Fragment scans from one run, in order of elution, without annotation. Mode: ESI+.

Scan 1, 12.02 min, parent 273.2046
| m/z | rel. int. |
|---|---|
| 129.1387 | 6 |
| 143.0929 | 69 |
| 161.0644 | 100 |
| 214.2228 | 1 |
| 215.1447 | 2 |
| 217.1975 | 1 |
| 227.2226 | 2 |
| 228.1749 | 3 |
| 229.1926 | 3 |
| 230.1907 | 2 |
| 231.2722 | 1 |
| 241.2005 | 16 |
| 243.1784 | 1 |
| 258.1626 | 1 |

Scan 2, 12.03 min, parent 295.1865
| m/z | rel. int. |
|---|---|
| 125.1632 | 2 |
| 139.1758 | 3 |
| 165.1689 | 2 |
| 171.1059 | 5 |
| 181.1372 | 2 |
| 183.0305 | 61 |
| 185.2261 | 2 |
| 202.8340 | 2 |
| 207.0220 | 2 |
| 209.2224 | 4 |
| 211.1984 | 3 |
| 221.1799 | 4 |
| 223.0947 | 3 |
| 232.9077 | 100 |
| 233.8935 | 11 |
| 235.0661 | 2 |
| 237.2702 | 3 |
| 238.1630 | 3 |
| 249.2860 | 7 |
| 250.2014 | 5 |
| 251.0647 | 9 |
| 252.1825 | 3 |
| 254.2840 | 2 |
| 259.1224 | 4 |
| 263.1372 | 21 |
| 265.1941 | 12 |
| 278.3146 | 2 |
| 280.2006 | 3 |

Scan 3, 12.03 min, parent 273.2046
| m/z | rel. int. |
|---|---|
| 111.1495 | 4 |
| 129.0470 | 6 |
| 143.0427 | 72 |
| 161.0610 | 100 |
| 189.1940 | 1 |
| 214.2194 | 1 |
| 215.2286 | 2 |
| 217.1483 | 1 |
| 227.1399 | 2 |
| 228.1603 | 2 |
| 229.1497 | 3 |
| 230.1946 | 3 |
| 231.2607 | 1 |
| 241.1992 | 18 |
| 242.2089 | 2 |
| 243.1628 | 2 |
| 245.0612 | 1 |
| 255.2358 | 3 |

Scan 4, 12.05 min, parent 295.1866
| m/z | rel. int. |
|---|---|
| 161.1965 | 2 |
| 163.1880 | 3 |
| 179.2000 | 2 |
| 183.0974 | 70 |
| 199.1760 | 2 |
| 203.0429 | 2 |
| 211.2489 | 3 |
| 218.9280 | 5 |
| 223.0855 | 5 |
| 225.2715 | 3 |
| 232.8872 | 100 |
| 233.9464 | 6 |
| 235.0259 | 2 |
| 237.2878 | 2 |
| 238.2824 | 5 |
| 240.2777 | 3 |
| 249.2771 | 4 |
| 251.1200 | 7 |
| 252.2799 | 4 |
| 253.2198 | 3 |
| 254.1991 | 2 |
| 259.2564 | 4 |
| 263.3299 | 23 |
| 265.1588 | 10 |
| 266.2592 | 3 |
| 267.2266 | 5 |
| 278.3195 | 2 |
| 279.2086 | 2 |

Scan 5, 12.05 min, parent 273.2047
| m/z | rel. int. |
|---|---|
| 115.1570 | 1 |
| 129.1636 | 5 |
| 143.1115 | 71 |
| 161.0971 | 100 |
| 161.9157 | 1 |
| 214.2451 | 1 |
| 215.1787 | 5 |
| 216.2737 | 1 |
| 227.2112 | 3 |
| 228.2165 | 2 |
| 229.2277 | 3 |
| 230.2370 | 3 |
| 231.2147 | 1 |
| 241.1469 | 17 |
| 243.0637 | 2 |
| 245.2182 | 2 |
| 255.1823 | 2 |

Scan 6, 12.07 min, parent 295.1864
| m/z | rel. int. |
|---|---|
| 125.1236 | 3 |
| 161.1109 | 3 |
| 165.2099 | 3 |
| 171.1391 | 2 |
| 179.0847 | 2 |
| 183.0612 | 66 |
| 217.1785 | 2 |
| 218.9991 | 2 |
| 222.9615 | 3 |
| 226.2833 | 2 |
| 232.9024 | 100 |
| 233.9466 | 6 |
| 235.1670 | 3 |
| 236.9364 | 2 |
| 238.2873 | 5 |
| 239.0654 | 3 |
| 250.2518 | 3 |
| 251.1411 | 10 |
| 252.1280 | 5 |
| 259.1443 | 5 |
| 262.3043 | 7 |
| 263.2901 | 21 |
| 265.1328 | 16 |
| 266.0856 | 3 |
| 267.2137 | 4 |
| 277.2851 | 37 |
| 278.3057 | 2 |
| 280.2952 | 4 |

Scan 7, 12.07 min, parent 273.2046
| m/z | rel. int. |
|---|---|
| 111.1086 | 4 |
| 129.0497 | 6 |
| 143.0694 | 70 |
| 161.0632 | 100 |
| 214.2485 | 2 |
| 215.2152 | 2 |
| 216.1998 | 3 |
| 217.2328 | 1 |
| 227.2497 | 2 |
| 228.1567 | 3 |
| 229.1541 | 3 |
| 230.1293 | 2 |
| 231.1969 | 1 |
| 240.2072 | 2 |
| 241.1468 | 16 |
| 242.2476 | 1 |
| 243.0559 | 2 |
| 245.1666 | 2 |
| 255.2177 | 3 |
| 264.0096 | 1 |

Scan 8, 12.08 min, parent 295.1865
| m/z | rel. int. |
|---|---|
| 179.1407 | 2 |
| 183.0530 | 47 |
| 199.1760 | 2 |
| 219.0280 | 3 |
| 221.2622 | 2 |
| 223.0522 | 2 |
| 225.2743 | 1 |
| 231.2333 | 1 |
| 232.8903 | 100 |
| 233.8761 | 7 |
| 235.0846 | 2 |
| 236.1628 | 2 |
| 237.1998 | 3 |
| 238.2665 | 4 |
| 240.2717 | 2 |
| 250.8417 | 9 |
| 252.2689 | 2 |
| 253.2617 | 3 |
| 263.2246 | 20 |
| 264.2147 | 2 |
| 265.0643 | 12 |
| 266.0220 | 3 |
| 267.1732 | 6 |
| 268.2592 | 2 |
| 277.2924 | 23 |
| 280.2769 | 2 |
| 281.2813 | 2 |
| 286.7682 | 2 |

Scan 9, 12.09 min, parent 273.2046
| m/z | rel. int. |
|---|---|
| 115.1569 | 2 |
| 129.1547 | 6 |
| 140.8152 | 1 |
| 143.0755 | 76 |
| 161.1004 | 100 |
| 213.1791 | 1 |
| 215.2287 | 2 |
| 217.2514 | 3 |
| 227.2229 | 3 |
| 228.2022 | 4 |
| 229.1619 | 4 |
| 230.2499 | 3 |
| 231.2301 | 3 |
| 240.0941 | 2 |
| 241.1964 | 18 |
| 242.2427 | 1 |
| 243.0105 | 2 |
| 244.1244 | 2 |
| 245.1504 | 2 |
| 255.2282 | 5 |
| 259.2117 | 2 |
| 263.7141 | 1 |

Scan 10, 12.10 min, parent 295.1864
| m/z | rel. int. |
|---|---|
| 133.0672 | 2 |
| 159.1507 | 3 |
| 165.1300 | 1 |
| 171.1402 | 2 |
| 183.0417 | 39 |
| 199.0940 | 2 |
| 211.1566 | 1 |
| 219.0398 | 3 |
| 223.1500 | 2 |
| 225.1534 | 2 |
| 232.8731 | 100 |
| 233.8226 | 4 |
| 235.1879 | 2 |
| 239.2469 | 2 |
| 241.3020 | 1 |
| 250.3163 | 2 |
| 251.0782 | 5 |
| 253.1182 | 1 |
| 254.3036 | 1 |
| 263.2491 | 14 |
| 265.1552 | 8 |
| 267.2231 | 6 |
| 268.2053 | 1 |
| 277.2863 | 20 |
| 278.3114 | 1 |
| 286.7012 | 1 |

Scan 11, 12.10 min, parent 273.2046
| m/z | rel. int. |
|---|---|
| 111.1035 | 4 |
| 129.1688 | 7 |
| 143.0732 | 76 |
| 161.0704 | 100 |
| 161.9402 | 2 |
| 199.2007 | 1 |
| 203.1252 | 1 |
| 215.1459 | 4 |
| 216.1859 | 2 |
| 217.2733 | 2 |
| 228.2193 | 3 |
| 229.1967 | 3 |
| 230.2605 | 4 |
| 240.1720 | 2 |
| 241.1799 | 18 |
| 242.1776 | 2 |
| 243.0671 | 3 |
| 244.2058 | 2 |
| 245.1902 | 2 |
| 255.2550 | 4 |

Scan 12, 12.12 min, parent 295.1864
| m/z | rel. int. |
|---|---|
| 171.2124 | 2 |
| 183.0504 | 39 |
| 189.0878 | 2 |
| 201.1994 | 2 |
| 211.2315 | 3 |
| 219.0508 | 3 |
| 223.0883 | 4 |
| 232.9164 | 100 |
| 233.8675 | 6 |
| 235.1736 | 2 |
| 236.1821 | 2 |
| 238.2851 | 4 |
| 239.2376 | 2 |
| 249.2411 | 2 |
| 251.0047 | 7 |
| 252.2379 | 7 |
| 254.2952 | 2 |
| 259.1432 | 4 |
| 262.2821 | 3 |
| 263.3124 | 17 |
| 264.2852 | 8 |
| 265.1421 | 12 |
| 267.2647 | 4 |
| 277.2595 | 25 |
| 279.2788 | 2 |
| 280.2770 | 5 |
| 281.1071 | 2 |
| 286.9117 | 2 |

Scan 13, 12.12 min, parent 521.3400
| m/z | rel. int. |
|---|---|
| 258.2858 | 2 |
| 443.4217 | 2 |
| 502.5633 | 100 |
| 503.4215 | 78 |
| 504.2629 | 4 |

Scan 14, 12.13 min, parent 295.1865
| m/z | rel. int. |
|---|---|
| 109.1218 | 2 |
| 151.1443 | 2 |
| 161.1758 | 2 |
| 179.1915 | 2 |
| 183.0217 | 45 |
| 193.1337 | 3 |
| 199.1280 | 2 |
| 202.8704 | 2 |
| 219.0038 | 4 |
| 221.2304 | 2 |
| 223.1214 | 3 |
| 232.8719 | 100 |
| 233.8752 | 4 |
| 235.1347 | 2 |
| 236.2690 | 2 |
| 238.2680 | 5 |
| 239.1730 | 2 |
| 249.2173 | 4 |
| 250.1678 | 6 |
| 251.0745 | 9 |
| 252.1857 | 5 |
| 253.2999 | 3 |
| 263.2339 | 17 |
| 264.1797 | 3 |
| 265.0555 | 13 |
| 266.2549 | 2 |
| 267.2616 | 5 |
| 279.1997 | 3 |

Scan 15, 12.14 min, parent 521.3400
| m/z | rel. int. |
|---|---|
| 185.1976 | 3 |
| 258.2505 | 1 |
| 502.6675 | 100 |
| 503.5193 | 56 |
| 504.2986 | 1 |

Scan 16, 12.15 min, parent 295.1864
| m/z | rel. int. |
|---|---|
| 151.1466 | 2 |
| 183.0541 | 40 |
| 199.2180 | 3 |
| 213.0160 | 1 |
| 218.8440 | 3 |
| 221.0710 | 3 |
| 223.0973 | 2 |
| 225.2290 | 1 |
| 232.8736 | 100 |
| 233.8143 | 6 |
| 235.1413 | 3 |
| 236.2082 | 1 |
| 237.2122 | 4 |
| 238.2544 | 3 |
| 239.2341 | 2 |
| 245.2391 | 4 |
| 249.1262 | 3 |
| 251.0431 | 6 |
| 252.1445 | 4 |
| 254.2066 | 1 |
| 263.2632 | 15 |
| 264.1526 | 4 |
| 265.0419 | 8 |
| 266.1987 | 2 |
| 267.1593 | 4 |
| 277.2505 | 27 |
| 278.2860 | 3 |
| 280.2777 | 4 |

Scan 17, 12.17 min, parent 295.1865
| m/z | rel. int. |
|---|---|
| 165.0209 | 2 |
| 183.0358 | 37 |
| 211.1037 | 2 |
| 218.9158 | 4 |
| 221.2325 | 2 |
| 225.2360 | 2 |
| 232.8413 | 100 |
| 233.9052 | 8 |
| 235.1051 | 2 |
| 238.2255 | 4 |
| 239.2411 | 3 |
| 249.3065 | 3 |
| 251.0685 | 9 |
| 252.2419 | 6 |
| 253.1424 | 3 |
| 254.1905 | 3 |
| 259.0334 | 2 |
| 262.2853 | 3 |
| 263.2787 | 20 |
| 264.2310 | 5 |
| 265.0279 | 9 |
| 266.2020 | 2 |
| 267.2836 | 3 |
| 277.2537 | 21 |
| 278.3199 | 3 |
| 279.2465 | 1 |
| 280.2590 | 3 |
| 286.7761 | 1 |

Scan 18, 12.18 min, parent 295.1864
| m/z | rel. int. |
|---|---|
| 151.1036 | 1 |
| 179.1793 | 2 |
| 183.0772 | 35 |
| 199.2139 | 2 |
| 203.0608 | 1 |
| 211.2234 | 2 |
| 217.0891 | 1 |
| 219.0711 | 4 |
| 223.0391 | 4 |
| 232.9052 | 100 |
| 233.9264 | 6 |
| 237.2982 | 2 |
| 238.2027 | 4 |
| 239.1794 | 2 |
| 251.1548 | 9 |
| 252.2368 | 7 |
| 253.2798 | 3 |
| 263.2539 | 14 |
| 264.1583 | 5 |
| 265.0616 | 11 |
| 266.3340 | 1 |
| 267.2458 | 4 |
| 277.2907 | 29 |
| 278.1990 | 1 |
| 280.2968 | 5 |
| 281.3453 | 2 |

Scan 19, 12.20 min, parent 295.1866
| m/z | rel. int. |
|---|---|
| 151.1731 | 1 |
| 165.2085 | 1 |
| 183.0688 | 25 |
| 193.1843 | 1 |
| 199.1482 | 1 |
| 202.9257 | 2 |
| 218.9660 | 4 |
| 221.2817 | 1 |
| 223.1473 | 2 |
| 232.9149 | 100 |
| 233.9437 | 7 |
| 237.1977 | 2 |
| 245.2440 | 3 |
| 250.7566 | 8 |
| 252.1472 | 2 |
| 259.2765 | 2 |
| 263.2789 | 12 |
| 264.2458 | 4 |
| 265.1303 | 10 |
| 267.2400 | 6 |
| 278.2728 | 2 |
| 283.0835 | 1 |

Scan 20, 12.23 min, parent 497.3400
| m/z | rel. int. |
|---|---|
| 185.1769 | 4 |
| 258.2794 | 1 |
| 478.6649 | 100 |
| 480.3049 | 1 |

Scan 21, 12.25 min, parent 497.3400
| m/z | rel. int. |
|---|---|
| 185.1876 | 4 |
| 258.2343 | 1 |
| 478.6931 | 100 |
| 480.3289 | 1 |

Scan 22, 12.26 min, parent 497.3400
| m/z | rel. int. |
|---|---|
| 185.0738 | 13 |
| 258.2283 | 2 |
| 419.4244 | 1 |
| 479.3931 | 100 |
| 480.1337 | 3 |

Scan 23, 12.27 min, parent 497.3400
| m/z | rel. int. |
|---|---|
| 185.1400 | 4 |
| 258.2460 | 1 |
| 478.6819 | 100 |
| 479.5846 | 62 |

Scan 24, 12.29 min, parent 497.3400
| m/z | rel. int. |
|---|---|
| 184.1362 | 100 |
| 185.1048 | 9 |
| 258.1967 | 2 |
| 479.4060 | 84 |
| 480.0877 | 4 |

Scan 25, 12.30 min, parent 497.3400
| m/z | rel. int. |
|---|---|
| 185.0757 | 12 |
| 258.2076 | 2 |
| 419.3540 | 1 |
| 479.4174 | 100 |

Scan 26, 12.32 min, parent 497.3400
| m/z | rel. int. |
|---|---|
| 184.0743 | 100 |
| 185.0332 | 9 |
| 258.1797 | 2 |
| 313.3550 | 1 |
| 479.3386 | 76 |
| 479.9980 | 4 |

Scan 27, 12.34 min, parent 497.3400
| m/z | rel. int. |
|---|---|
| 184.1019 | 100 |
| 185.0826 | 8 |
| 258.1972 | 2 |
| 479.3829 | 68 |
| 480.0580 | 3 |

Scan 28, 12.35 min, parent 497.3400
| m/z | rel. int. |
|---|---|
| 184.1748 | 43 |
| 185.1331 | 3 |
| 478.6557 | 100 |
| 479.4002 | 27 |
| 480.0992 | 1 |

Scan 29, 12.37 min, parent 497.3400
| m/z | rel. int. |
|---|---|
| 185.1179 | 4 |
| 478.6960 | 100 |
| 479.5024 | 55 |

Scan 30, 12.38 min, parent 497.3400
| m/z | rel. int. |
|---|---|
| 184.0745 | 30 |
| 185.0318 | 2 |
| 478.5742 | 100 |
| 479.3490 | 26 |

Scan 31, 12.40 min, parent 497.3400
| m/z | rel. int. |
|---|---|
| 185.1102 | 3 |
| 478.6689 | 100 |
| 479.5229 | 59 |

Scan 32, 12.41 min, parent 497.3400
| m/z | rel. int. |
|---|---|
| 185.0771 | 3 |
| 478.6673 | 100 |
| 479.3924 | 28 |
| 480.0712 | 1 |

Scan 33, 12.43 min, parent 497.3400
| m/z | rel. int. |
|---|---|
| 185.1207 | 3 |
| 478.7038 | 100 |
| 479.4238 | 35 |

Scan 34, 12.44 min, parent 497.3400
| m/z | rel. int. |
|---|---|
| 184.1000 | 100 |
| 185.0561 | 8 |
| 258.1630 | 2 |
| 313.3676 | 1 |
| 479.3417 | 90 |
| 479.9586 | 5 |

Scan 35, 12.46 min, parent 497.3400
| m/z | rel. int. |
|---|---|
| 184.1026 | 100 |
| 185.0558 | 8 |
| 258.1683 | 2 |
| 479.4034 | 74 |

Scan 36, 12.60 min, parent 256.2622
| m/z | rel. int. |
|---|---|
| 74.1018 | 5 |
| 81.1076 | 5 |
| 88.1185 | 100 |
| 95.1239 | 6 |
| 97.1298 | 9 |
| 100.1077 | 8 |
| 102.1420 | 97 |
| 107.1151 | 5 |
| 116.1288 | 43 |
| 123.1581 | 2 |
| 130.1170 | 20 |
| 135.1319 | 5 |
| 137.1819 | 2 |
| 139.1679 | 2 |
| 144.1685 | 14 |
| 149.1711 | 4 |
| 158.1531 | 16 |
| 172.1583 | 14 |
| 200.1758 | 12 |
| 214.2438 | 9 |
| 219.2703 | 2 |
| 226.2362 | 3 |
| 226.9923 | 1 |
| 239.2782 | 1 |
| 241.2806 | 3 |

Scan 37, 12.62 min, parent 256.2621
| m/z | rel. int. |
|---|---|
| 79.1133 | 2 |
| 85.0927 | 7 |
| 86.1175 | 3 |
| 88.0834 | 100 |
| 93.1245 | 5 |
| 97.0819 | 9 |
| 100.0598 | 11 |
| 102.1168 | 99 |
| 107.0894 | 5 |
| 111.1497 | 5 |
| 116.1234 | 43 |
| 125.1656 | 3 |
| 128.1089 | 3 |
| 130.1443 | 19 |
| 135.1705 | 4 |
| 144.1559 | 15 |
| 158.1234 | 19 |
| 163.2087 | 2 |
| 172.1721 | 14 |
| 186.1785 | 15 |
| 200.1518 | 13 |
| 213.1646 | 2 |
| 219.2647 | 4 |
| 225.2499 | 2 |
| 226.2309 | 3 |
| 228.2622 | 2 |
| 238.2789 | 3 |
| 241.2231 | 2 |

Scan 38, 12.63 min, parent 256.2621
| m/z | rel. int. |
|---|---|
| 74.0486 | 6 |
| 79.1030 | 2 |
| 81.0888 | 5 |
| 83.1037 | 9 |
| 88.0806 | 96 |
| 97.0691 | 10 |
| 100.1023 | 9 |
| 102.1188 | 100 |
| 107.1246 | 4 |
| 114.0696 | 4 |
| 116.1408 | 40 |
| 121.1097 | 5 |
| 125.1144 | 2 |
| 130.1485 | 22 |
| 144.1440 | 16 |
| 158.1360 | 15 |
| 172.1406 | 17 |
| 186.1595 | 16 |
| 200.1990 | 12 |
| 214.2282 | 8 |
| 219.2668 | 3 |
| 226.2781 | 3 |
| 228.2002 | 2 |
| 229.1898 | 1 |
| 241.1354 | 2 |

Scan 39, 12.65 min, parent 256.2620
| m/z | rel. int. |
|---|---|
| 79.0895 | 2 |
| 88.1227 | 95 |
| 93.0967 | 4 |
| 97.1248 | 9 |
| 102.1244 | 100 |
| 107.1095 | 5 |
| 111.0988 | 5 |
| 116.1409 | 44 |
| 123.1399 | 2 |
| 130.1515 | 20 |
| 135.1677 | 5 |
| 144.1669 | 15 |
| 153.0820 | 1 |
| 158.1765 | 16 |
| 186.1688 | 15 |
| 200.2037 | 11 |
| 213.2091 | 2 |
| 214.2710 | 11 |
| 226.2281 | 2 |
| 238.2744 | 2 |
| 241.2577 | 1 |

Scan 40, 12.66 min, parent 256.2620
| m/z | rel. int. |
|---|---|
| 83.0902 | 9 |
| 93.1251 | 6 |
| 97.1254 | 7 |
| 102.1378 | 100 |
| 114.1526 | 4 |
| 116.1314 | 43 |
| 130.1645 | 19 |
| 137.1660 | 1 |
| 139.0990 | 1 |
| 144.1638 | 16 |
| 152.9457 | 1 |
| 158.1642 | 15 |
| 177.1630 | 1 |
| 200.2213 | 13 |
| 213.1770 | 1 |
| 214.2705 | 6 |
| 219.2649 | 2 |
| 225.2325 | 2 |
| 227.0870 | 2 |

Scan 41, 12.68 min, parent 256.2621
| m/z | rel. int. |
|---|---|
| 74.0542 | 6 |
| 88.1000 | 100 |
| 100.0997 | 8 |
| 102.1424 | 99 |
| 107.0884 | 3 |
| 109.1431 | 5 |
| 111.0761 | 5 |
| 114.1172 | 4 |
| 121.1296 | 4 |
| 125.1145 | 3 |
| 130.1590 | 19 |
| 139.1709 | 2 |
| 144.1413 | 16 |
| 149.1817 | 3 |
| 158.1714 | 15 |
| 163.1711 | 3 |
| 172.1511 | 15 |
| 200.2187 | 11 |
| 212.2100 | 2 |
| 213.2185 | 2 |
| 215.1884 | 1 |
| 219.2576 | 3 |
| 226.2603 | 4 |
| 227.0804 | 2 |
| 228.2798 | 4 |
| 238.2394 | 2 |
| 239.2197 | 2 |
| 241.2278 | 1 |

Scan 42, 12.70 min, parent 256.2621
| m/z | rel. int. |
|---|---|
| 88.1176 | 100 |
| 93.1117 | 5 |
| 97.1272 | 9 |
| 100.1399 | 8 |
| 114.1454 | 2 |
| 116.1371 | 42 |
| 123.1378 | 2 |
| 125.1492 | 2 |
| 130.1698 | 18 |
| 135.1778 | 3 |
| 142.1699 | 1 |
| 144.1574 | 15 |
| 149.1810 | 4 |
| 158.2026 | 15 |
| 163.1715 | 2 |
| 172.2067 | 15 |
| 177.2272 | 2 |
| 186.2360 | 18 |
| 213.1593 | 1 |
| 214.2163 | 7 |
| 226.1557 | 3 |
| 241.3018 | 3 |

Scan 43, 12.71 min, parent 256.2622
| m/z | rel. int. |
|---|---|
| 79.0289 | 2 |
| 85.1194 | 9 |
| 88.0829 | 99 |
| 95.1192 | 7 |
| 100.1333 | 10 |
| 102.1169 | 100 |
| 109.1485 | 5 |
| 116.1246 | 43 |
| 121.1459 | 3 |
| 125.1079 | 3 |
| 130.0998 | 18 |
| 135.1708 | 4 |
| 139.0924 | 3 |
| 144.1498 | 18 |
| 158.1243 | 12 |
| 163.1511 | 2 |
| 167.1481 | 1 |
| 186.1409 | 15 |
| 200.2040 | 16 |
| 213.2151 | 2 |
| 214.2377 | 9 |
| 225.2647 | 3 |
| 226.2317 | 3 |
| 227.0977 | 1 |
| 228.2104 | 3 |
| 237.2352 | 1 |
| 238.2525 | 3 |
| 241.1658 | 2 |

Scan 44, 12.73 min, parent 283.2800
| m/z | rel. int. |
|---|---|
| 97.1287 | 6 |
| 111.1172 | 4 |
| 121.1026 | 4 |
| 126.1283 | 2 |
| 128.1520 | 5 |
| 135.1490 | 7 |
| 136.1468 | 4 |
| 137.1526 | 2 |
| 149.1429 | 7 |
| 150.1718 | 4 |
| 151.1947 | 3 |
| 152.1743 | 2 |
| 153.1580 | 3 |
| 156.1656 | 4 |
| 163.1706 | 6 |
| 164.1966 | 6 |
| 166.2133 | 3 |
| 170.1410 | 3 |
| 177.2308 | 4 |
| 178.1599 | 4 |
| 185.1741 | 3 |
| 192.2141 | 3 |
| 198.2009 | 3 |
| 224.2447 | 3 |
| 227.2497 | 3 |
| 247.2992 | 28 |
| 265.3168 | 38 |
| 266.3240 | 100 |

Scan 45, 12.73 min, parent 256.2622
| m/z | rel. int. |
|---|---|
| 81.0691 | 5 |
| 83.1161 | 9 |
| 85.1150 | 7 |
| 88.0931 | 100 |
| 93.0850 | 5 |
| 95.1224 | 5 |
| 97.1206 | 11 |
| 102.1073 | 98 |
| 103.0709 | 2 |
| 109.1479 | 6 |
| 114.1335 | 4 |
| 116.1300 | 40 |
| 121.1080 | 6 |
| 123.1672 | 2 |
| 130.1328 | 21 |
| 135.1774 | 3 |
| 144.1511 | 14 |
| 149.1823 | 5 |
| 158.1512 | 13 |
| 163.1644 | 3 |
| 186.2029 | 19 |
| 200.2110 | 11 |
| 213.2427 | 2 |
| 214.2430 | 7 |
| 219.2580 | 2 |
| 225.1310 | 2 |
| 226.1774 | 3 |
| 241.2974 | 3 |

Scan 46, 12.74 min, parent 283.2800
| m/z | rel. int. |
|---|---|
| 114.1384 | 8 |
| 125.1442 | 9 |
| 128.1594 | 12 |
| 135.1649 | 20 |
| 136.1799 | 9 |
| 139.1368 | 9 |
| 143.1546 | 6 |
| 149.1960 | 20 |
| 150.1797 | 12 |
| 152.1696 | 6 |
| 153.1421 | 6 |
| 154.1788 | 6 |
| 164.1941 | 16 |
| 165.1870 | 7 |
| 167.1831 | 8 |
| 168.1854 | 6 |
| 171.1840 | 8 |
| 178.2118 | 9 |
| 181.1949 | 5 |
| 185.2260 | 8 |
| 191.1678 | 8 |
| 192.1967 | 9 |
| 198.2083 | 10 |
| 199.2083 | 6 |
| 212.2489 | 8 |
| 213.2530 | 10 |
| 240.2823 | 5 |
| 265.3344 | 100 |

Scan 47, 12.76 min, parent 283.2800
| m/z | rel. int. |
|---|---|
| 95.1273 | 5 |
| 109.1210 | 5 |
| 114.1557 | 5 |
| 123.1557 | 4 |
| 125.1488 | 4 |
| 136.1408 | 3 |
| 137.0923 | 3 |
| 139.1490 | 3 |
| 142.1640 | 5 |
| 149.1333 | 8 |
| 151.1566 | 3 |
| 152.1591 | 3 |
| 156.1689 | 3 |
| 164.2047 | 4 |
| 165.2032 | 3 |
| 171.1736 | 3 |
| 177.2071 | 5 |
| 178.2018 | 5 |
| 184.1443 | 4 |
| 185.1958 | 3 |
| 191.1572 | 3 |
| 192.2048 | 5 |
| 199.1913 | 4 |
| 212.2306 | 2 |
| 213.2398 | 3 |
| 248.3129 | 77 |
| 265.3250 | 34 |
| 266.3279 | 100 |

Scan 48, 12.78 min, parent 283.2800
| m/z | rel. int. |
|---|---|
| 98.1335 | 3 |
| 111.1325 | 5 |
| 114.1247 | 5 |
| 121.1504 | 4 |
| 123.1665 | 3 |
| 125.1671 | 3 |
| 135.1433 | 4 |
| 136.1665 | 4 |
| 139.1584 | 3 |
| 142.1669 | 4 |
| 149.1298 | 6 |
| 150.1823 | 6 |
| 156.1512 | 3 |
| 163.1711 | 6 |
| 164.1786 | 6 |
| 166.1790 | 3 |
| 170.1605 | 3 |
| 177.1642 | 4 |
| 178.1500 | 5 |
| 185.1607 | 4 |
| 191.1803 | 3 |
| 192.1762 | 4 |
| 199.2347 | 3 |
| 213.2091 | 3 |
| 227.2493 | 4 |
| 248.2934 | 77 |
| 248.9004 | 3 |
| 266.3215 | 100 |

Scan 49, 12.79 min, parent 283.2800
| m/z | rel. int. |
|---|---|
| 110.1452 | 43 |
| 111.1358 | 79 |
| 112.1391 | 43 |
| 123.1476 | 55 |
| 125.1264 | 54 |
| 128.1568 | 62 |
| 129.1718 | 36 |
| 135.1424 | 100 |
| 139.1719 | 50 |
| 149.1962 | 90 |
| 150.1229 | 70 |
| 151.1790 | 70 |
| 163.1551 | 89 |
| 164.1691 | 72 |
| 165.1951 | 45 |
| 170.1585 | 44 |
| 177.1657 | 64 |
| 178.2076 | 64 |
| 184.1983 | 57 |
| 185.1916 | 59 |
| 191.1774 | 49 |
| 192.1963 | 79 |
| 195.2343 | 28 |
| 199.1887 | 45 |
| 210.2604 | 29 |
| 212.2593 | 42 |
| 213.2051 | 51 |
| 227.2698 | 56 |

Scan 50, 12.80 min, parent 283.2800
| m/z | rel. int. |
|---|---|
| 100.0906 | 2 |
| 110.1464 | 2 |
| 121.0930 | 3 |
| 126.1451 | 2 |
| 128.1528 | 4 |
| 135.1453 | 5 |
| 136.1404 | 4 |
| 139.1465 | 3 |
| 149.1634 | 5 |
| 150.1730 | 4 |
| 152.1573 | 3 |
| 153.1284 | 2 |
| 156.1709 | 3 |
| 157.2057 | 2 |
| 163.1783 | 5 |
| 164.1606 | 5 |
| 170.1791 | 3 |
| 177.2134 | 3 |
| 178.1437 | 4 |
| 184.2011 | 3 |
| 185.1801 | 2 |
| 191.1684 | 3 |
| 192.1558 | 5 |
| 198.1973 | 2 |
| 199.1270 | 3 |
| 213.2078 | 4 |
| 247.3074 | 22 |
| 266.3312 | 100 |

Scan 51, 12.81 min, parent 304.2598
| m/z | rel. int. |
|---|---|
| 134.1712 | 27 |
| 149.1883 | 33 |
| 163.2034 | 25 |
| 193.1046 | 31 |
| 203.1305 | 41 |
| 204.2563 | 39 |
| 205.1530 | 35 |
| 206.2142 | 31 |
| 207.1694 | 36 |
| 219.1971 | 31 |
| 229.0686 | 60 |
| 232.2062 | 25 |
| 233.2969 | 43 |
| 243.0262 | 28 |
| 245.2328 | 25 |
| 246.1282 | 24 |
| 247.1787 | 100 |
| 248.2256 | 34 |
| 257.2204 | 24 |
| 258.2818 | 32 |
| 259.2024 | 75 |
| 261.2739 | 81 |
| 262.3199 | 24 |
| 272.1595 | 46 |
| 273.1853 | 32 |
| 275.1110 | 37 |
| 286.2443 | 29 |
| 287.2993 | 34 |

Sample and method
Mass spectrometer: LTQ Orbitrap Velos (Thermo Scientific)
Preparation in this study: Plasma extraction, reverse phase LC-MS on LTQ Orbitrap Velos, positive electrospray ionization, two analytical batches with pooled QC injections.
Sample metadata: run type: pooled QC
Dataset: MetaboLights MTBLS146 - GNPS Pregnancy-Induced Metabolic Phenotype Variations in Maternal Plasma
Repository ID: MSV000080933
